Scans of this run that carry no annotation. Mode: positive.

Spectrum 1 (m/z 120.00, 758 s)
50.0154 ... 4
53.0024 ... 4
53.0388 ... 6
55.0545 ... 13
56.0497 ... 7
58.0289 ... 9
58.0653 ... 100
59.0493 ... 4
59.0606 ... 20
59.0731 ... 76
60.0445 ... 65
62.9291 ... 17
62.9997 ... 5
63.9287 ... 5
64.9273 ... 7
65.0386 ... 8
67.0543 ... 10
68.0495 ... 6
69.0335 ... 5
69.0699 ... 5
70.0651 ... 9
71.0729 ... 6
78.9990 ... 5
79.0589 ... 10
81.0771 ... 7
91.0593 ... 13
95.0533 ... 6
95.0645 ... 13
96.0486 ... 5
98.9874 ... 10
100.0789 ... 19
105.0458 ... 3
105.0710 ... 5
112.0993 ... 9
113.1071 ... 8
118.0861 ... 51

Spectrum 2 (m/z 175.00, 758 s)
51.0232 ... 19
53.0388 ... 20
55.0545 ... 48
58.0653 ... 33
59.0605 ... 44
62.9291 ... 83
63.9287 ... 38
64.9273 ... 35
65.0386 ... 27
65.9255 ... 23
67.0543 ... 36
67.9243 ... 19
68.0495 ... 16
71.0491 ... 14
71.0603 ... 19
72.0443 ... 35
73.0759 ... 27
79.0017 ... 14
79.0589 ... 20
81.0771 ... 29
83.0929 ... 50
89.0769 ... 14
91.0593 ... 40
93.0740 ... 20
95.0533 ... 23
95.0897 ... 31
97.0108 ... 13
100.1153 ... 26
105.0710 ... 19
107.0866 ... 16
109.1011 ... 20
118.0861 ... 84
135.0438 ... 38
138.9925 ... 100
139.0180 ... 19
140.9907 ... 44

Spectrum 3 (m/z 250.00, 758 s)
53.0389 ... 11
55.0545 ... 8
59.0605 ... 75
62.9292 ... 6
63.9287 ... 9
65.0386 ... 12
65.9255 ... 6
67.0543 ... 8
68.0495 ... 7
69.9923 ... 81
70.0287 ... 35
71.0604 ... 7
77.0408 ... 6
79.0589 ... 12
81.0771 ... 8
83.0929 ... 7
89.0656 ... 7
91.0593 ... 24
93.0740 ... 16
95.0533 ... 11
95.0897 ... 8
105.0458 ... 7
107.0866 ... 8
113.0344 ... 100
115.0541 ... 9
121.0647 ... 10
127.0153 ... 50
156.0401 ... 9
165.0545 ... 10
167.1541 ... 7
181.0284 ... 6
182.0558 ... 48
200.0663 ... 61
226.0820 ... 6
244.0924 ... 90
245.0960 ... 10

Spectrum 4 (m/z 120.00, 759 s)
50.0154 ... 4
53.0388 ... 7
55.0545 ... 14
56.0497 ... 8
58.0289 ... 10
58.0653 ... 100
59.0493 ... 4
59.0606 ... 22
59.0731 ... 72
60.0445 ... 72
62.9292 ... 15
62.9997 ... 5
63.9287 ... 4
64.9273 ... 6
65.0387 ... 6
67.0543 ... 10
68.0495 ... 5
69.0335 ... 5
69.0699 ... 5
70.0651 ... 10
71.0729 ... 6
78.9991 ... 4
79.0589 ... 11
81.0772 ... 6
91.0593 ... 13
95.0533 ... 6
95.0645 ... 13
96.0486 ... 5
98.9874 ... 9
100.0790 ... 19
105.0458 ... 4
105.0709 ... 4
112.0993 ... 8
113.1071 ... 7
114.0913 ... 4
118.0861 ... 51

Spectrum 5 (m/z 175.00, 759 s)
51.0232 ... 19
53.0389 ... 20
55.0545 ... 55
58.0653 ... 42
59.0606 ... 53
62.9291 ... 91
63.9287 ... 53
64.9273 ... 44
65.0387 ... 32
65.9255 ... 28
67.0543 ... 41
67.9243 ... 20
68.0495 ... 19
69.0699 ... 16
71.0603 ... 22
72.0443 ... 43
73.0760 ... 30
79.0017 ... 18
79.0589 ... 24
81.0772 ... 35
83.0929 ... 60
91.0593 ... 47
93.0740 ... 24
95.0533 ... 29
95.0897 ... 34
97.0108 ... 20
100.1154 ... 26
105.0710 ... 23
107.0866 ... 23
109.1011 ... 20
116.9858 ... 18
118.0861 ... 95
135.0439 ... 46
138.9926 ... 100
139.0180 ... 22
140.9907 ... 41

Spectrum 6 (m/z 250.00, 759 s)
53.0389 ... 9
55.0545 ... 9
59.0605 ... 63
62.9292 ... 8
63.9287 ... 9
65.0386 ... 12
65.9255 ... 6
67.0543 ... 7
68.0495 ... 6
69.9923 ... 78
70.0287 ... 32
71.0603 ... 7
77.0408 ... 6
79.0589 ... 11
81.0772 ... 8
89.0657 ... 7
91.0593 ... 22
93.0740 ... 15
95.0533 ... 12
95.0897 ... 9
105.0458 ... 7
107.0866 ... 7
113.0344 ... 100
115.0541 ... 8
121.0647 ... 9
127.0153 ... 46
128.0619 ... 6
156.0401 ... 8
165.0545 ... 9
167.1542 ... 6
180.0445 ... 6
182.0558 ... 47
200.0663 ... 63
226.0818 ... 7
244.0925 ... 93
245.0960 ... 10

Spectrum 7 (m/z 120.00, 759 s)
50.0154 ... 4
53.0389 ... 7
55.0181 ... 4
55.0545 ... 14
56.0497 ... 8
58.0289 ... 10
58.0653 ... 100
59.0494 ... 5
59.0606 ... 24
59.0731 ... 73
60.0445 ... 69
62.9292 ... 15
62.9997 ... 5
63.9287 ... 4
64.9273 ... 7
65.0386 ... 8
67.0543 ... 12
68.0495 ... 5
69.0335 ... 5
69.0699 ... 5
70.0651 ... 9
71.0729 ... 5
78.9990 ... 5
79.0589 ... 11
81.0771 ... 7
91.0593 ... 13
95.0534 ... 6
95.0645 ... 14
96.0486 ... 5
98.9874 ... 8
100.0790 ... 18
105.0710 ... 5
112.0993 ... 9
113.1071 ... 7
114.0913 ... 4
118.0861 ... 53

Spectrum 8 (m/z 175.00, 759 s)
51.0232 ... 13
53.0389 ... 15
55.0545 ... 41
58.0653 ... 32
59.0606 ... 46
62.9292 ... 98
63.9287 ... 36
64.9273 ... 47
65.0387 ... 25
65.9255 ... 23
67.0543 ... 27
67.9243 ... 15
68.0495 ... 19
71.0603 ... 18
72.0443 ... 31
73.0760 ... 24
79.0589 ... 15
81.0771 ... 24
83.0929 ... 48
89.0769 ... 12
91.0593 ... 33
93.0740 ... 17
95.0533 ... 18
95.0897 ... 19
97.0108 ... 15
100.1154 ... 23
105.0710 ... 16
107.0866 ... 13
109.1011 ... 16
118.0861 ... 80
119.0491 ... 13
121.9660 ... 12
135.0439 ... 33
138.9926 ... 100
139.0180 ... 17
140.9907 ... 45

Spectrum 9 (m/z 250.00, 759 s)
53.0389 ... 8
55.0545 ... 8
59.0605 ... 53
62.9292 ... 7
63.9287 ... 9
65.0387 ... 12
65.9255 ... 6
67.0543 ... 7
69.9923 ... 75
70.0287 ... 32
71.0603 ... 7
77.0408 ... 6
79.0589 ... 12
81.0772 ... 8
83.0929 ... 6
89.0657 ... 7
91.0593 ... 21
93.0740 ... 15
95.0533 ... 12
95.0897 ... 8
105.0459 ... 8
109.1010 ... 6
113.0344 ... 100
115.0541 ... 8
121.0647 ... 8
127.0153 ... 46
156.0401 ... 9
165.0544 ... 9
167.1541 ... 7
180.0445 ... 6
181.0284 ... 6
182.0558 ... 49
200.0663 ... 66
226.0819 ... 7
244.0925 ... 97
245.0962 ... 10

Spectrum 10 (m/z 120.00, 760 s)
50.0154 ... 4
51.0232 ... 4
53.0025 ... 4
53.0388 ... 6
55.0545 ... 13
56.0497 ... 8
58.0289 ... 9
58.0653 ... 100
59.0606 ... 21
59.0731 ... 72
60.0445 ... 67
62.9291 ... 14
62.9997 ... 5
64.9273 ... 7
65.0387 ... 7
67.0543 ... 10
68.0495 ... 6
69.0335 ... 5
69.0699 ... 4
70.0651 ... 9
71.0729 ... 6
78.9991 ... 5
79.0589 ... 10
81.0771 ... 6
91.0593 ... 13
95.0533 ... 5
95.0646 ... 13
96.0486 ... 5
98.9874 ... 9
100.0790 ... 18
105.0458 ... 4
105.0710 ... 5
112.0993 ... 9
113.1071 ... 7
114.0913 ... 4
118.0861 ... 54

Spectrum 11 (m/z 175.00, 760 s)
51.0232 ... 13
53.0388 ... 13
55.0545 ... 37
58.0653 ... 30
59.0605 ... 44
62.9291 ... 82
63.9287 ... 35
64.9273 ... 41
65.0386 ... 22
65.9255 ... 20
67.0543 ... 22
67.9243 ... 15
68.0495 ... 17
71.0603 ... 15
72.0443 ... 28
73.0759 ... 23
79.0589 ... 15
81.0771 ... 23
83.0929 ... 42
91.0593 ... 28
93.0740 ... 17
95.0533 ... 17
95.0897 ... 18
97.0108 ... 12
100.1153 ... 20
105.0710 ... 15
107.0866 ... 14
109.1010 ... 11
114.1276 ... 13
118.0861 ... 75
119.0490 ... 11
121.9660 ... 12
135.0438 ... 31
138.9925 ... 100
139.0179 ... 15
140.9907 ... 44

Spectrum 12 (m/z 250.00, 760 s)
53.0389 ... 8
55.0545 ... 9
59.0605 ... 57
62.9292 ... 6
63.9287 ... 8
65.0387 ... 11
65.9255 ... 7
67.0543 ... 7
69.9923 ... 80
70.0287 ... 32
71.0603 ... 7
77.0408 ... 6
79.0589 ... 11
81.0771 ... 8
83.0929 ... 6
89.0656 ... 7
91.0593 ... 21
93.0740 ... 14
95.0533 ... 11
95.0897 ... 8
105.0458 ... 7
107.0866 ... 7
113.0344 ... 100
115.0541 ... 9
121.0647 ... 9
127.0153 ... 48
156.0401 ... 7
165.0544 ... 9
167.1542 ... 6
180.0444 ... 6
182.0558 ... 48
200.0663 ... 63
201.0699 ... 6
226.0818 ... 7
244.0924 ... 91
245.0962 ... 9

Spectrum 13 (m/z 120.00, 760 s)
50.0154 ... 3
53.0389 ... 6
55.0545 ... 16
56.0497 ... 8
58.0290 ... 10
58.0653 ... 100
59.0494 ... 5
59.0606 ... 21
59.0731 ... 76
60.0446 ... 74
62.9292 ... 15
62.9997 ... 5
63.9287 ... 5
64.9273 ... 8
65.0387 ... 8
67.0543 ... 10
68.0496 ... 6
69.0335 ... 5
69.0699 ... 4
70.0651 ... 8
71.0729 ... 7
78.9991 ... 5
79.0590 ... 12
81.0772 ... 7
91.0594 ... 14
95.0534 ... 7
95.0646 ... 14
96.0487 ... 5
98.9874 ... 10
100.0790 ... 24
105.0459 ... 4
105.0710 ... 5
112.0994 ... 9
113.1071 ... 8
114.0912 ... 4
118.0862 ... 52

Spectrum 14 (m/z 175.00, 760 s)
51.0233 ... 15
53.0389 ... 15
55.0545 ... 40
58.0653 ... 31
59.0606 ... 49
62.9292 ... 82
63.9287 ... 39
64.9273 ... 38
65.0387 ... 25
65.9256 ... 26
67.0543 ... 27
67.9244 ... 17
68.0495 ... 23
69.0699 ... 12
71.0603 ... 18
72.0443 ... 30
73.0760 ... 23
79.0018 ... 14
79.0590 ... 18
81.0772 ... 24
83.0930 ... 47
91.0593 ... 34
93.0740 ... 19
95.0534 ... 22
95.0897 ... 20
97.0108 ... 15
100.1154 ... 22
105.0710 ... 18
107.0866 ... 15
114.1277 ... 21
118.0861 ... 77
119.0491 ... 15
135.0439 ... 36
138.9926 ... 100
139.0180 ... 20
140.9908 ... 40

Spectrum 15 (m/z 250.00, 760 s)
51.0232 ... 6
53.0389 ... 8
55.0545 ... 8
59.0606 ... 51
62.9292 ... 8
63.9287 ... 9
65.0387 ... 12
67.0543 ... 7
69.9923 ... 76
70.0287 ... 32
71.0603 ... 6
77.0408 ... 6
79.0589 ... 11
81.0772 ... 8
83.0929 ... 6
89.0657 ... 6
91.0593 ... 22
93.0740 ... 15
95.0534 ... 11
95.0898 ... 8
105.0459 ... 6
107.0866 ... 6
113.0344 ... 100
115.0541 ... 9
121.0647 ... 9
127.0153 ... 50
156.0401 ... 8
165.0545 ... 8
167.1541 ... 6
180.0446 ... 6
181.0283 ... 6
182.0559 ... 49
200.0663 ... 63
226.0819 ... 7
244.0925 ... 98
245.0963 ... 11

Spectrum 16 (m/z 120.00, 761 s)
51.0232 ... 4
53.0024 ... 4
53.0389 ... 6
55.0545 ... 15
56.0497 ... 8
58.0289 ... 12
58.0653 ... 100
59.0493 ... 5
59.0606 ... 24
59.0731 ... 75
60.0445 ... 78
62.9292 ... 18
62.9997 ... 5
63.9287 ... 4
64.9273 ... 8
65.0387 ... 8
67.0543 ... 11
68.0495 ... 6
69.0335 ... 6
69.0699 ... 5
70.0651 ... 10
71.0729 ... 7
78.9990 ... 5
79.0589 ... 11
81.0772 ... 7
91.0593 ... 14
95.0534 ... 7
95.0646 ... 15
96.0486 ... 5
98.9874 ... 11
100.0790 ... 24
105.0710 ... 5
112.0994 ... 9
113.1071 ... 9
114.0913 ... 4
118.0861 ... 55

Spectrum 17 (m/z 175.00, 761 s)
51.0232 ... 15
53.0389 ... 15
55.0545 ... 39
58.0653 ... 32
59.0606 ... 51
62.9292 ... 100
63.9287 ... 37
64.9273 ... 46
65.0387 ... 23
65.9255 ... 21
67.0543 ... 20
67.9243 ... 16
68.0495 ... 26
71.0603 ... 16
72.0443 ... 27
73.0760 ... 23
79.0017 ... 13
79.0589 ... 16
81.0771 ... 23
83.0929 ... 42
89.0769 ... 11
91.0593 ... 31
93.0740 ... 17
95.0533 ... 18
95.0897 ... 18
97.0108 ... 14
100.1153 ... 21
105.0710 ... 16
107.0866 ... 15
114.1276 ... 24
118.0861 ... 77
135.0439 ... 34
138.9926 ... 99
139.0180 ... 15
140.1432 ... 11
140.9907 ... 45

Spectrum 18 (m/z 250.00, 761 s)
53.0389 ... 8
55.0545 ... 9
58.0653 ... 6
59.0606 ... 49
62.9292 ... 7
63.9287 ... 8
65.0387 ... 11
65.9255 ... 7
67.0543 ... 7
69.9923 ... 81
70.0287 ... 32
71.0603 ... 7
77.0408 ... 6
79.0589 ... 13
81.0771 ... 9
83.0929 ... 7
89.0657 ... 8
91.0593 ... 21
93.0740 ... 16
95.0534 ... 11
95.0897 ... 9
105.0458 ... 7
113.0344 ... 100
115.0541 ... 9
121.0647 ... 10
127.0153 ... 56
156.0401 ... 8
165.0545 ... 9
167.1541 ... 6
180.0446 ... 6
181.0283 ... 6
182.0559 ... 50
200.0663 ... 65
226.0819 ... 7
244.0925 ... 96
245.0962 ... 10

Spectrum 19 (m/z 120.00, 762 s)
53.0389 ... 6
55.0181 ... 4
55.0545 ... 14
56.0497 ... 7
58.0289 ... 9
58.0653 ... 100
59.0493 ... 4
59.0606 ... 22
59.0731 ... 74
60.0445 ... 68
62.9291 ... 18
62.9997 ... 5
63.9287 ... 4
64.9273 ... 8
65.0387 ... 6
67.0543 ... 10
68.0495 ... 5
69.0335 ... 5
69.0699 ... 4
70.0651 ... 9
71.0729 ... 5
78.9990 ... 4
79.0589 ... 10
81.0771 ... 6
91.0593 ... 12
95.0534 ... 5
95.0646 ... 13
96.0486 ... 5
98.9875 ... 11
100.0790 ... 18
105.0458 ... 4
105.0710 ... 4
112.0994 ... 10
113.1071 ... 7
114.0913 ... 3
118.0861 ... 55

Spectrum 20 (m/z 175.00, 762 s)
51.0232 ... 16
53.0389 ... 16
55.0545 ... 43
58.0653 ... 31
59.0606 ... 53
62.9291 ... 100
63.9287 ... 37
64.9273 ... 46
65.0387 ... 24
65.9256 ... 24
67.0543 ... 21
67.9243 ... 16
68.0495 ... 28
71.0603 ... 17
72.0443 ... 31
73.0760 ... 24
79.0017 ... 12
79.0589 ... 19
81.0771 ... 25
83.0929 ... 45
89.0769 ... 12
91.0593 ... 34
93.0740 ... 19
95.0533 ... 21
95.0897 ... 17
97.0108 ... 13
100.1154 ... 21
105.0710 ... 18
107.0866 ... 16
114.1276 ... 28
118.0861 ... 76
135.0438 ... 34
138.9925 ... 96
139.0180 ... 19
140.1432 ... 13
140.9907 ... 40

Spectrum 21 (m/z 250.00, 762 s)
53.0389 ... 7
55.0545 ... 8
59.0605 ... 43
62.9291 ... 6
63.9287 ... 7
65.0386 ... 10
65.9255 ... 6
67.0543 ... 6
69.9923 ... 73
70.0287 ... 32
71.0603 ... 5
77.0408 ... 6
78.9990 ... 5
79.0589 ... 11
81.0771 ... 8
83.0929 ... 5
89.0657 ... 6
91.0593 ... 21
93.0740 ... 14
95.0533 ... 11
95.0897 ... 7
105.0458 ... 7
107.0866 ... 6
109.1011 ... 5
113.0344 ... 94
115.0541 ... 7
121.0647 ... 8
127.0153 ... 100
156.0401 ... 8
165.0544 ... 7
181.0284 ... 6
182.0558 ... 45
200.0663 ... 61
226.0819 ... 6
244.0924 ... 88
245.0964 ... 8

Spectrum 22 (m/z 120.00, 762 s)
53.0389 ... 7
55.0181 ... 4
55.0545 ... 15
56.0497 ... 8
58.0290 ... 12
58.0653 ... 100
59.0493 ... 4
59.0606 ... 25
59.0731 ... 74
60.0446 ... 72
62.9292 ... 22
62.9997 ... 5
63.9287 ... 4
64.9273 ... 11
65.0387 ... 8
67.0543 ... 11
68.0495 ... 7
69.0335 ... 5
69.0699 ... 6
70.0651 ... 10
71.0729 ... 7
78.9991 ... 6
79.0589 ... 12
81.0772 ... 8
91.0593 ... 13
95.0533 ... 7
95.0646 ... 14
96.0486 ... 5
98.9874 ... 12
100.0790 ... 25
105.0459 ... 4
105.0710 ... 4
112.0994 ... 10
113.1072 ... 9
114.0913 ... 4
118.0861 ... 56

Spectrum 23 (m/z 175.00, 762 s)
51.0233 ... 11
53.0389 ... 11
55.0545 ... 32
58.0653 ... 26
59.0606 ... 41
62.9292 ... 71
63.9287 ... 27
64.9273 ... 30
65.0387 ... 19
65.9256 ... 17
67.0543 ... 15
67.9243 ... 12
68.0495 ... 21
71.0604 ... 14
72.0443 ... 22
73.0760 ... 19
79.0018 ... 10
79.0590 ... 12
81.0772 ... 18
83.0930 ... 35
91.0593 ... 26
93.0740 ... 14
95.0534 ... 16
95.0897 ... 14
97.0108 ... 11
100.1154 ... 17
105.0710 ... 13
107.0866 ... 10
114.1276 ... 23
118.0861 ... 68
121.9660 ... 12
135.0439 ... 28
138.9926 ... 100
139.0180 ... 12
140.1432 ... 11
140.9908 ... 44

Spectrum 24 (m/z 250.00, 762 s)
53.0389 ... 2
55.0545 ... 3
59.0606 ... 13
59.9763 ... 3
63.9287 ... 2
65.0387 ... 3
69.9924 ... 19
70.0287 ... 8
78.9990 ... 5
79.0589 ... 3
81.0772 ... 2
91.0593 ... 6
93.0740 ... 4
95.0534 ... 3
95.0897 ... 2
113.0344 ... 26
115.0541 ... 3
121.0647 ... 2
127.0153 ... 100
128.0185 ... 2
144.9815 ... 3
182.0559 ... 12
200.0663 ... 16
220.9530 ... 5
222.9500 ... 3
244.0925 ... 25
245.0961 ... 2

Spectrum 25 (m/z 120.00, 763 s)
53.0388 ... 6
55.0181 ... 4
55.0545 ... 13
56.0497 ... 8
58.0289 ... 8
58.0653 ... 100
59.0493 ... 5
59.0606 ... 24
59.0731 ... 79
60.0445 ... 71
62.9291 ... 15
62.9997 ... 4
63.9287 ... 5
64.9273 ... 7
65.0386 ... 7
67.0543 ... 10
68.0495 ... 6
69.0335 ... 4
69.0699 ... 5
70.0651 ... 9
71.0729 ... 5
78.9990 ... 4
79.0589 ... 10
81.0771 ... 5
91.0593 ... 12
95.0533 ... 5
95.0645 ... 13
96.0486 ... 4
98.9874 ... 10
100.0789 ... 19
105.0458 ... 4
105.0709 ... 5
112.0993 ... 8
113.1070 ... 7
114.0912 ... 3
118.0861 ... 54

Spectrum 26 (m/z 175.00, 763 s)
51.0232 ... 10
53.0388 ... 11
55.0545 ... 29
58.0653 ... 23
59.0606 ... 38
62.9291 ... 64
63.9287 ... 26
64.9273 ... 31
65.0386 ... 16
65.9256 ... 16
67.0543 ... 15
67.9243 ... 11
68.0495 ... 18
71.0603 ... 13
72.0443 ... 20
73.0760 ... 19
79.0017 ... 9
79.0589 ... 12
81.0772 ... 17
83.0929 ... 35
91.0593 ... 24
93.0740 ... 12
95.0534 ... 15
95.0897 ... 13
97.0108 ... 10
100.1154 ... 17
105.0710 ... 11
107.0866 ... 10
114.1276 ... 20
118.0861 ... 61
121.9660 ... 13
135.0439 ... 26
138.9926 ... 100
139.0180 ... 12
140.1432 ... 10
140.9907 ... 45

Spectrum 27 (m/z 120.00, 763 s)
53.0389 ... 7
55.0545 ... 14
56.0497 ... 8
58.0290 ... 11
58.0653 ... 100
59.0494 ... 5
59.0606 ... 24
59.0731 ... 71
60.0446 ... 75
62.9292 ... 15
62.9997 ... 5
63.9287 ... 4
64.9273 ... 6
65.0387 ... 8
67.0543 ... 11
68.0495 ... 7
69.0335 ... 5
69.0699 ... 5
70.0651 ... 8
71.0729 ... 5
78.9991 ... 5
79.0590 ... 12
81.0772 ... 7
91.0593 ... 13
93.0741 ... 4
95.0534 ... 6
95.0646 ... 13
96.0487 ... 6
98.9874 ... 9
100.0790 ... 23
105.0458 ... 4
105.0710 ... 6
112.0994 ... 9
113.1072 ... 7
114.0913 ... 5
118.0862 ... 53

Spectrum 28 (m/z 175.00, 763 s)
51.0232 ... 17
53.0389 ... 15
55.0545 ... 39
58.0653 ... 29
59.0606 ... 46
62.9292 ... 77
63.9287 ... 39
64.9273 ... 41
65.0387 ... 20
65.9256 ... 22
67.0543 ... 20
67.9244 ... 16
68.0495 ... 22
69.0699 ... 13
71.0604 ... 15
72.0444 ... 25
73.0760 ... 20
79.0017 ... 15
79.0590 ... 19
81.0772 ... 24
83.0930 ... 44
91.0593 ... 35
93.0741 ... 18
95.0533 ... 20
95.0898 ... 19
97.0109 ... 14
100.1154 ... 19
105.0710 ... 16
107.0867 ... 15
114.1277 ... 23
118.0861 ... 74
127.0154 ... 14
135.0439 ... 33
138.9926 ... 100
139.0180 ... 15
140.9908 ... 46

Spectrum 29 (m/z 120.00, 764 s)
50.0154 ... 4
51.0233 ... 3
53.0389 ... 7
55.0545 ... 14
56.0497 ... 6
58.0289 ... 10
58.0653 ... 100
59.0493 ... 5
59.0606 ... 21
59.0731 ... 76
60.0445 ... 63
62.9291 ... 16
62.9997 ... 5
63.9287 ... 4
64.9273 ... 7
65.0386 ... 7
67.0543 ... 10
68.0495 ... 5
69.0335 ... 5
69.0699 ... 4
70.0651 ... 8
71.0729 ... 5
78.9991 ... 5
79.0589 ... 10
81.0771 ... 6
91.0593 ... 11
95.0534 ... 5
95.0646 ... 11
96.0486 ... 5
98.9874 ... 9
100.0790 ... 19
105.0458 ... 4
105.0710 ... 4
112.0993 ... 8
113.1071 ... 7
118.0861 ... 52

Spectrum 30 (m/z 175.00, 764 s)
51.0232 ... 13
53.0389 ... 13
55.0545 ... 36
58.0653 ... 30
59.0606 ... 45
62.9291 ... 82
63.9287 ... 34
64.9273 ... 39
65.0386 ... 21
65.9255 ... 20
67.0543 ... 17
67.9243 ... 15
68.0495 ... 20
71.0603 ... 13
72.0443 ... 27
73.0759 ... 22
79.0589 ... 17
81.0771 ... 21
83.0929 ... 41
91.0593 ... 29
93.0740 ... 16
95.0533 ... 18
95.0897 ... 16
97.0108 ... 13
100.1154 ... 18
105.0710 ... 16
107.0866 ... 12
109.0647 ... 11
114.1276 ... 20
118.0861 ... 75
121.9660 ... 12
127.0153 ... 24
135.0438 ... 32
138.9925 ... 100
139.0179 ... 15
140.9907 ... 44

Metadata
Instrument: Q Exactive HF-X
Extract: water (water-soluble organic compounds)
Material: retention time index standard mix
Run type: standard
Project: MCOH LC-Orbitrap HRMS ESI+ WSOC Dataset
Tags: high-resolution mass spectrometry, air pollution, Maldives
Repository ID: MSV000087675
